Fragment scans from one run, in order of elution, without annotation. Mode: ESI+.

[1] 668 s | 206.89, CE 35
strong (>30%): 122.75

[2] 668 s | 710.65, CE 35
strong (>30%): 625.74
medium (5-30%): 539.97 541.82 542.55 623.82 626.61
weak (<5%): 411.16 412.07 543.16 604.63 650.16

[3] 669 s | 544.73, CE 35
strong (>30%): 460.47
medium (5-30%): 290.78 292.77 458.54
weak (<5%): 374.61 376.66 484.75

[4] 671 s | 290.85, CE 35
strong (>30%): 206.78
weak (<5%): 122.80

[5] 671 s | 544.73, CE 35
strong (>30%): 460.51
medium (5-30%): 290.89 292.72 458.58 459.85
weak (<5%): 374.67 376.64

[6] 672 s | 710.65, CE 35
strong (>30%): 542.51 625.70
medium (5-30%): 458.21 541.80 604.45 623.85 626.68
weak (<5%): 540.00 544.45 663.83 664.66

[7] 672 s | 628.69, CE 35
strong (>30%): 460.63 544.14 544.77
medium (5-30%): 499.30 522.52 536.76 541.91 542.60
weak (<5%): 307.24 376.76 413.73 472.81 521.84 557.17

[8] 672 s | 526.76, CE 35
strong (>30%): 442.52
medium (5-30%): 290.75 358.80 374.44 375.13 466.87 480.74
weak (<5%): 274.80 420.67 458.90

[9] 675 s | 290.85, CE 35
strong (>30%): 206.77
weak (<5%): 122.80

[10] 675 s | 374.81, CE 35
strong (>30%): 290.70
medium (5-30%): 212.77 254.94 314.96
weak (<5%): 266.86 284.87

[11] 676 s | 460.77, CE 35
strong (>30%): 290.74 292.67 376.53
medium (5-30%): 206.83 208.86 374.58
weak (<5%): 400.72

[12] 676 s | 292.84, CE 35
strong (>30%): 206.78 208.76

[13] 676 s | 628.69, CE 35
strong (>30%): 544.68
medium (5-30%): 582.72
weak (<5%): 430.65 460.81 605.71 619.66 628.79

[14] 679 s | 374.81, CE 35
strong (>30%): 290.67
medium (5-30%): 212.87 254.92 284.83 356.81
weak (<5%): 266.81 314.95

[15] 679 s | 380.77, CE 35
strong (>30%): 296.77 334.72
medium (5-30%): 212.83 362.03

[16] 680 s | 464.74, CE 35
strong (>30%): 418.64
medium (5-30%): 380.69

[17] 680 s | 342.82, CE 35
strong (>30%): 324.13
weak (<5%): 252.13 258.76 296.03

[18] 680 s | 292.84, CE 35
strong (>30%): 206.76 208.77

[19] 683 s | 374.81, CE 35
strong (>30%): 290.72
weak (<5%): 212.76

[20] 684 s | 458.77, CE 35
strong (>30%): 290.68
medium (5-30%): 206.78 374.69
weak (<5%): 423.05

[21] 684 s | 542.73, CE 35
strong (>30%): 458.50
medium (5-30%): 290.69 374.61

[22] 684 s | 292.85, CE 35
strong (>30%): 206.80 208.77
weak (<5%): 122.90

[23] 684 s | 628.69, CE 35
strong (>30%): 544.61
medium (5-30%): 321.61 460.53 541.73 542.61
weak (<5%): 468.68 470.85 476.73 478.72 488.80 520.93 582.66 610.45

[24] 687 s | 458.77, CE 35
strong (>30%): 290.71
medium (5-30%): 206.84 374.55

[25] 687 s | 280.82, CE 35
strong (>30%): 112.74 196.68
weak (<5%): 122.82 206.79

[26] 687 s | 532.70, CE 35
strong (>30%): 448.58
weak (<5%): 280.73 290.69 364.65

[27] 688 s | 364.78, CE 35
strong (>30%): 280.72
weak (<5%): 212.70 214.87

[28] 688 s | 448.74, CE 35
strong (>30%): 280.74 290.70 364.58
medium (5-30%): 206.87
weak (<5%): 196.80 402.72

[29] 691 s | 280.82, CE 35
strong (>30%): 112.79 196.73
weak (<5%): 122.83 206.84

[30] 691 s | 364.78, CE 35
strong (>30%): 280.72
medium (5-30%): 326.96
weak (<5%): 329.00

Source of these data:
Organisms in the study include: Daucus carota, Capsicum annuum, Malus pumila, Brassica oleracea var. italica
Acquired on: LTQ-FT (Thermo Fisher Scientific)
Sample: tissue: shoot; isolate: KDRI2022_SE62_KP005; organism: Brassica rapa var. pekinensis
Data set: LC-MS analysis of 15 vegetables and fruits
